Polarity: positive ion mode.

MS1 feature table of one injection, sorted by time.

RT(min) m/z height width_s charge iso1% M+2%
16.26 591.523 4.9e1 4 - - -
16.26 663.596 3.9e1 11 - - -
16.26 525.484 3.8e1 3 - - -
16.26 631.140 3.4e1 4 - - -
16.26 273.151 3.1e1 4 - - -
16.26 223.059 2.1e1 2 - - -
16.26 721.552 2.0e1 3 - - -
16.27 644.557 6.3e1 20 - - -
16.27 621.561 5.2e1 9 - - -
16.27 619.549 5.1e1 16 - - -
16.27 617.527 3.7e1 12 - - -
16.27 625.597 3.4e1 12 - - -
16.27 265.955 2.7e1 5 - - -
16.27 694.672 2.7e1 3 - - -
16.27 597.557 2.6e1 5 - - -
16.27 102.134 1.8e1 3 - - -
16.28 638.596 7.1e1 7 - - -
16.28 607.553 5.0e1 3 - - -
16.28 581.536 4.8e1 4 - - -
16.28 522.459 4.6e1 3 - - -
16.28 337.311 3.8e1 4 - - -
16.28 546.455 2.9e1 5 - - -
16.28 487.319 1.5e1 4 - - -
16.28 597.448 1.2e1 5 - - -
16.29 672.578 4.9e1 3 - - -
16.29 561.472 2.5e1 5 - - -
16.29 484.450 2.2e1 5 - - -
16.29 648.596 5.9e1 4 - - -
16.29 524.473 5.6e1 5 - - -
16.29 637.593 3.9e1 5 - - -
16.29 539.495 3.5e1 3 - - -
16.29 555.521 3.4e1 5 - - -
16.29 728.628 2.2e1 5 - - -
16.29 149.025 1.7e1 7 - - -
16.29 500.485 1.6e1 3 - - -
16.29 145.957 1.5e1 3 - - -
16.30 576.501 6.5e1 13 - - -
16.30 674.600 5.9e1 6 - - -
16.30 553.517 4.0e1 9 - - -
16.30 670.556 3.1e1 4 - - -
16.30 572.476 3.0e1 4 - - -
16.30 509.445 2.9e1 4 - - -
16.30 141.984 1.9e1 8 - - -
16.31 562.495 6.2e1 5 - - -
16.31 603.522 4.1e1 3 - - -
16.31 534.462 3.8e1 8 - - -
16.31 508.453 3.5e1 9 - - -
16.31 229.133 2.5e1 7 - - -
16.31 186.143 1.6e1 6 - - -
16.32 144.986 7.1e1 14 - - -
16.32 590.524 6.7e1 6 - - -
16.32 562.483 5.7e1 4 - - -
16.32 623.579 5.5e1 7 - - -
16.32 674.591 5.3e1 6 - - -
16.32 690.628 3.9e1 3 - - -
16.32 338.320 3.5e1 5 - - -
16.32 601.499 3.2e1 6 - - -
16.32 498.461 2.9e1 10 - - -
16.32 573.478 1.9e1 5 - - -
16.33 607.556 5.8e1 3 - - -
16.33 650.600 5.6e1 5 - - -
16.33 630.543 5.4e1 3 - - -
16.33 605.524 5.2e1 6 - - -
16.33 647.579 4.4e1 8 - - -
16.33 551.497 4.4e1 4 - - -
16.33 617.518 4.1e1 5 - - -
16.33 629.517 3.3e1 4 - - -
16.33 730.660 3.2e1 5 - - -
16.33 468.419 1.3e1 7 - - -
16.34 582.551 6.8e1 8 - - -
16.34 554.524 6.6e1 7 - - -
16.34 633.549 4.4e1 4 - - -
16.34 226.946 3.4e1 15 - - -
16.34 496.442 3.0e1 9 - - -
16.34 215.120 2.4e1 12 - - -
16.34 419.281 1.7e1 4 - - -
16.35 649.585 6.1e1 9 - - -
16.35 660.584 5.9e1 5 - - -
16.35 702.631 4.8e1 7 - - -
16.35 661.582 4.4e1 5 - - -
16.35 563.481 3.3e1 4 - - -
16.35 611.572 3.2e1 4 - - -
16.35 643.541 3.0e1 6 - - -
16.35 657.569 2.8e1 10 - - -
16.35 170.098 1.7e1 6 - - -
16.35 642.549 4.2e1 6 - - -
16.35 565.514 4.1e1 5 - - -
16.35 441.286 3.5e1 5 - - -
16.35 680.634 3.1e1 6 - - -
16.35 615.506 2.9e1 4 - - -
16.35 471.298 2.6e1 7 - - -
16.35 561.482 2.5e1 5 - - -
16.35 683.567 2.4e1 7 - - -
16.35 744.663 2.3e1 5 - - -
16.35 523.468 2.3e1 11 - - -
16.36 524.478 6.2e1 6 - - -
16.36 577.498 4.2e1 6 - - -
16.36 510.458 3.6e1 6 - - -
16.36 528.507 2.4e1 6 - - -
16.36 507.430 1.6e1 5 - - -
16.36 147.930 1.5e1 3 - - -
16.37 581.526 5.8e1 6 - - -
16.37 658.569 5.5e1 10 - - -
16.37 536.483 4.5e1 8 - - -
16.37 688.596 4.2e1 5 - - -
16.37 756.637 2.1e1 3 - - -
16.37 105.960 1.1e1 6 - - -
16.38 540.504 5.5e1 13 - - -
16.38 522.458 4.6e1 4 - - -
16.38 661.592 4.2e1 9 - - -
16.38 626.543 4.2e1 5 - - -
16.38 627.526 3.3e1 4 - - -
16.38 714.605 2.7e1 4 - - -
16.38 514.490 2.1e1 3 - - -
16.38 584.467 2.0e1 4 - - -
16.38 414.255 1.6e1 5 - - -
16.39 590.514 7.4e1 4 - - -
16.39 638.607 5.7e1 8 - - -
16.39 659.573 3.9e1 3 - - -
16.39 553.509 3.9e1 3 - - -
16.39 705.619 2.9e1 4 - - -
16.39 484.453 2.3e1 6 - - -
16.39 487.335 1.5e1 8 - - -
16.40 602.511 6.6e1 4 - - -
16.40 139.990 3.1e1 8 - - -
16.40 521.452 1.9e1 5 - - -
16.40 629.527 3.4e1 8 - - -
16.40 338.326 2.4e1 7 - - -
16.40 541.513 2.2e1 4 - - -
16.40 768.650 1.2e1 4 - - -
16.41 692.637 4.3e1 3 - - -
16.41 336.308 4.1e1 4 - - -
16.41 704.631 3.6e1 6 - - -
16.41 738.651 2.2e1 6 - - -
16.41 140.994 1.8e1 9 - - -
16.41 145.955 1.5e1 3 - - -
16.42 612.141 5.8e1 4 1 46 18
16.42 635.577 5.1e1 16 - - -
16.42 690.619 4.9e1 7 - - -
16.42 534.466 4.3e1 14 - - -
16.42 589.492 3.7e1 11 - - -
16.42 563.496 3.6e1 3 - - -
16.42 638.171 2.4e1 6 - - -
16.42 184.982 2.2e1 4 - - -
16.42 927.184 1.6e1 3 - - -
16.42 182.965 1.2e1 3 - - -
16.43 273.156 4.2e1 3 - - -
16.43 663.609 3.6e1 4 - - -
16.43 583.550 3.4e1 4 - - -
16.43 537.472 3.2e1 4 - - -
16.43 684.596 2.8e1 4 - - -
16.44 611.141 7.3e1 11 - - -
16.44 596.554 6.6e1 4 - - -
16.44 538.493 6.1e1 13 - - -
16.44 674.588 5.4e1 3 1 61 -
16.44 498.466 3.1e1 7 - - -
16.44 570.453 2.6e1 4 - - -
16.44 143.960 2.4e1 9 - - -
16.44 105.964 2.2e1 5 - - -
16.44 103.965 2.2e1 4 - - -
16.44 493.416 1.4e1 5 - - -
16.45 522.465 4.3e1 18 - - -
16.45 526.498 3.7e1 5 - - -
16.45 642.548 3.2e1 5 - - -
16.45 615.093 2.8e1 8 - - -
16.45 518.421 1.8e1 6 - - -
16.46 524.485 5.5e1 5 - - -
16.46 605.530 4.9e1 4 - - -
16.46 574.484 4.9e1 11 - - -
16.46 702.621 4.0e1 7 - - -
16.46 693.608 3.7e1 4 - - -
16.46 419.295 1.9e1 10 - - -
16.46 626.140 1.6e1 3 - - -
16.46 578.526 7.6e1 4 - - -
16.46 600.499 4.7e1 9 - - -
16.46 510.481 3.4e1 5 - - -
16.46 520.449 3.4e1 10 - - -
16.46 427.276 2.7e1 5 - - -
16.46 391.271 2.1e1 3 - - -
16.46 545.450 1.8e1 4 - - -
16.46 136.026 1.7e1 6 - - -
16.47 555.525 2.9e1 8 - - -
16.48 602.518 5.1e1 4 - - -
16.48 686.599 4.1e1 4 - - -
16.48 522.457 4.0e1 4 - - -
16.48 182.186 2.6e1 13 - - -
16.48 528.508 2.5e1 6 - - -
16.48 699.556 2.2e1 3 - - -
16.48 613.163 1.7e1 4 - - -
16.49 582.544 6.8e1 3 - - -
16.49 647.572 4.3e1 7 - - -
16.49 672.573 4.1e1 4 - - -
16.49 497.467 1.3e1 4 - - -
16.50 607.543 5.5e1 8 - - -
16.50 588.495 5.1e1 6 - - -
16.50 536.473 5.0e1 10 - - -
16.50 688.612 4.3e1 4 - - -
16.50 603.505 4.2e1 8 - - -
16.50 546.455 3.2e1 5 - - -
16.50 716.628 3.1e1 11 - - -
16.50 724.640 2.4e1 5 - - -
16.50 927.153 1.3e1 5 - - -
16.51 638.597 6.0e1 4 - - -
16.51 562.497 5.3e1 9 - - -
16.51 635.577 5.1e1 10 - - -
16.51 621.554 5.0e1 6 - - -
16.51 593.527 4.9e1 13 - - -
16.51 549.473 3.4e1 8 - - -
16.51 535.453 2.8e1 10 - - -
16.51 683.545 1.9e1 4 - - -
16.51 676.607 5.4e1 16 - - -
16.51 674.596 4.6e1 6 1 64 -
16.51 617.517 4.5e1 3 - - -
16.51 614.510 4.2e1 14 - - -
16.51 577.501 4.0e1 7 - - -
16.51 657.545 3.7e1 6 - - -
16.51 146.981 3.5e1 18 - - -
16.51 506.426 1.9e1 5 - - -
16.51 492.417 1.3e1 5 - - -
16.52 633.559 4.4e1 10 - - -
16.52 539.498 3.9e1 7 - - -
16.52 673.587 3.4e1 9 - - -
16.52 512.488 3.2e1 5 - - -
16.52 521.450 2.0e1 4 - - -
16.52 511.457 1.8e1 6 - - -
16.52 170.096 1.5e1 6 - - -
16.53 564.508 6.9e1 14 - - -
16.53 550.493 6.7e1 9 - - -
16.53 568.538 6.7e1 10 - - -
16.53 650.601 6.1e1 4 - - -
16.53 610.147 5.8e1 3 - - -
16.53 630.545 5.6e1 10 - - -
16.53 537.483 3.2e1 7 - - -
16.53 158.962 3.1e1 8 - - -
16.53 597.557 2.8e1 4 - - -
16.53 927.175 1.4e1 7 - - -
16.54 646.576 7.0e1 18 - - -
16.54 430.893 2.2e1 4 - - -
16.54 617.402 1.7e1 5 - - -
16.54 530.417 1.3e1 6 - - -
16.54 257.127 1.2e1 11 - - -
16.55 636.579 7.3e1 4 - - -
16.55 610.581 5.5e1 5 - - -
16.55 662.603 5.5e1 11 - - -
16.56 602.508 5.6e1 3 - - -
16.56 645.554 4.4e1 9 - - -
16.56 560.473 3.9e1 9 - - -
16.56 520.447 3.0e1 20 - - -
16.56 250.167 1.6e1 8 - - -
16.57 636.587 6.8e1 4 - - -
16.57 567.519 4.3e1 12 - - -
16.57 668.589 4.2e1 8 - - -
16.57 441.279 3.4e1 4 - - -
16.57 539.489 3.4e1 6 - - -
16.57 144.985 6.9e1 20 - - -
16.57 678.625 5.6e1 4 - - -
16.57 684.583 5.0e1 15 - - -
16.57 591.522 5.0e1 3 - - -
16.57 652.615 4.8e1 4 - - -
16.57 704.638 4.8e1 5 - - -
16.57 688.614 4.0e1 3 - - -
16.57 663.612 3.8e1 6 - - -
16.57 643.534 3.6e1 9 - - -
16.57 583.559 2.7e1 4 - - -
16.57 731.655 2.2e1 4 - - -
16.57 725.598 1.4e1 7 - - -
16.58 646.562 6.3e1 7 - - -
16.58 662.590 6.3e1 8 - - -
16.58 628.534 5.2e1 3 - - -
16.58 672.586 4.4e1 5 - - -
16.58 556.528 3.8e1 7 - - -
16.58 670.569 3.7e1 15 - - -
16.58 480.415 2.7e1 7 - - -
16.58 584.571 2.4e1 4 - - -
16.58 712.583 2.2e1 4 - - -
16.59 632.554 6.2e1 7 - - -
16.59 666.614 5.4e1 7 - - -
16.59 644.547 4.9e1 2 - - -
16.59 656.565 3.6e1 4 - - -
16.59 565.500 3.5e1 3 - - -
16.59 506.435 2.2e1 6 - - -
16.59 103.961 1.9e1 10 - - -
16.59 136.025 1.4e1 17 - - -
16.60 624.592 6.3e1 6 - - -
16.60 631.540 4.3e1 12 - - -
16.60 686.588 4.2e1 10 - - -
16.60 629.515 3.5e1 8 - - -
16.60 215.120 3.0e1 6 - - -
16.60 545.440 2.4e1 3 - - -
16.60 627.491 2.3e1 5 - - -
16.60 770.678 1.7e1 5 - - -
16.60 519.427 1.6e1 5 - - -
16.61 702.621 4.2e1 3 - - -
16.61 600.487 3.4e1 3 - - -
16.61 673.573 2.9e1 4 - - -
16.61 547.457 2.7e1 9 - - -
16.61 514.494 2.2e1 9 - - -
16.62 636.581 7.0e1 9 - - -
16.62 552.503 6.9e1 7 - - -
16.62 692.622 5.2e1 6 - - -
16.62 226.945 4.8e1 4 - - -
16.62 441.299 4.5e1 6 - - -
16.62 540.498 4.4e1 10 - - -
16.62 217.102 2.1e1 10 - - -
16.62 532.437 1.9e1 3 - - -
16.62 762.676 1.9e1 4 - - -
16.62 568.529 6.4e1 10 - - -
16.62 596.563 6.4e1 23 - - -
16.62 635.564 5.7e1 9 - - -
16.62 524.477 4.9e1 8 - - -
16.62 647.580 3.8e1 6 - - -
16.62 575.472 3.2e1 9 - - -
16.62 698.592 2.6e1 5 - - -
16.62 485.337 2.3e1 6 - - -
16.62 494.438 2.3e1 8 1 38 -
16.63 580.539 7.5e1 3 - - -
16.63 401.924 1.8e1 5 - - -
16.64 665.610 3.4e1 5 - - -
16.64 629.525 3.1e1 4 - - -
16.65 634.576 6.6e1 7 - - -
16.65 805.486 6.0e1 3 - - -
16.65 167.030 5.5e1 3 - - -
16.65 610.573 5.3e1 4 - - -
16.65 672.571 4.2e1 6 - - -
16.65 527.511 1.2e1 3 - - -
16.66 576.506 6.0e1 12 - - -
16.66 581.541 5.0e1 5 - - -
16.66 540.508 4.7e1 5 - - -
16.66 129.990 2.7e1 6 - - -
16.67 568.541 6.9e1 8 - - -
16.67 591.516 4.6e1 6 - - -
16.67 182.189 3.2e1 15 - - -
16.67 498.477 2.5e1 3 - - -
16.67 261.135 2.4e1 3 - - -
16.68 582.546 7.5e1 27 - - -
16.68 590.514 7.2e1 3 - - -
16.68 674.602 5.5e1 10 - - -
16.68 595.546 5.1e1 15 - - -
16.68 658.576 4.8e1 5 - - -
16.68 510.467 3.3e1 6 - - -
16.68 549.469 2.8e1 4 - - -
16.68 532.448 2.3e1 5 - - -
16.68 604.526 6.2e1 7 - - -
16.68 371.297 5.8e1 5 - - -
16.68 623.582 4.8e1 6 - - -
16.68 692.635 4.8e1 3 - - -
16.68 525.478 3.0e1 14 - - -
16.68 685.591 2.8e1 5 - - -
16.68 537.465 2.7e1 5 - - -
16.68 505.414 1.3e1 5 - - -
16.68 498.877 1.3e1 4 - - -
16.69 638.596 7.6e1 13 - - -
16.69 567.518 4.1e1 5 - - -
16.69 677.594 3.8e1 3 - - -
16.69 720.652 2.9e1 5 - - -
16.69 653.499 2.3e1 4 - - -
16.69 555.519 2.2e1 7 - - -
16.69 112.023 1.1e1 6 - - -
16.69 709.559 1.1e1 3 - - -
16.70 550.487 6.7e1 10 1 45 -
16.70 507.441 2.4e1 4 - - -
16.70 217.097 1.4e1 5 - - -
16.71 657.543 3.0e1 4 - - -
16.71 683.577 2.5e1 8 - - -
16.71 748.668 2.4e1 5 - - -
16.71 754.641 2.2e1 13 - - -
16.71 484.463 1.9e1 5 - - -
16.72 651.585 5.0e1 4 - - -
16.72 536.472 4.8e1 10 - - -
16.72 628.518 4.5e1 4 - - -
16.72 645.557 4.1e1 3 - - -
16.72 642.533 4.0e1 9 - - -
16.72 716.616 3.9e1 4 - - -
16.72 613.503 3.2e1 8 - - -
16.72 621.397 2.5e1 6 - - -
16.72 102.092 2.3e1 3 - - -
16.72 776.700 1.2e1 4 - - -
16.73 624.589 7.6e1 7 - - -
16.73 590.524 6.2e1 8 - - -
16.73 662.593 5.3e1 4 - - -
16.73 688.605 5.3e1 6 - - -
16.73 660.590 4.9e1 6 - - -
16.73 633.556 4.7e1 5 - - -
16.73 702.625 4.3e1 4 - - -
16.73 551.486 4.1e1 3 - - -
16.73 584.471 2.3e1 4 - - -
16.73 544.449 2.3e1 14 - - -
16.73 746.679 2.3e1 4 - - -
16.73 480.424 2.2e1 7 - - -
16.73 737.647 2.2e1 6 - - -
16.73 186.147 1.8e1 9 - - -
16.73 610.574 5.7e1 4 - - -
16.73 265.954 5.7e1 15 - - -
16.73 621.561 5.2e1 14 - - -
16.73 581.530 5.0e1 9 - - -
16.73 655.544 3.2e1 6 - - -
16.73 487.344 1.8e1 5 - - -
16.74 226.947 5.1e1 14 - - -
16.74 628.526 4.2e1 5 - - -
16.74 579.511 4.2e1 5 - - -
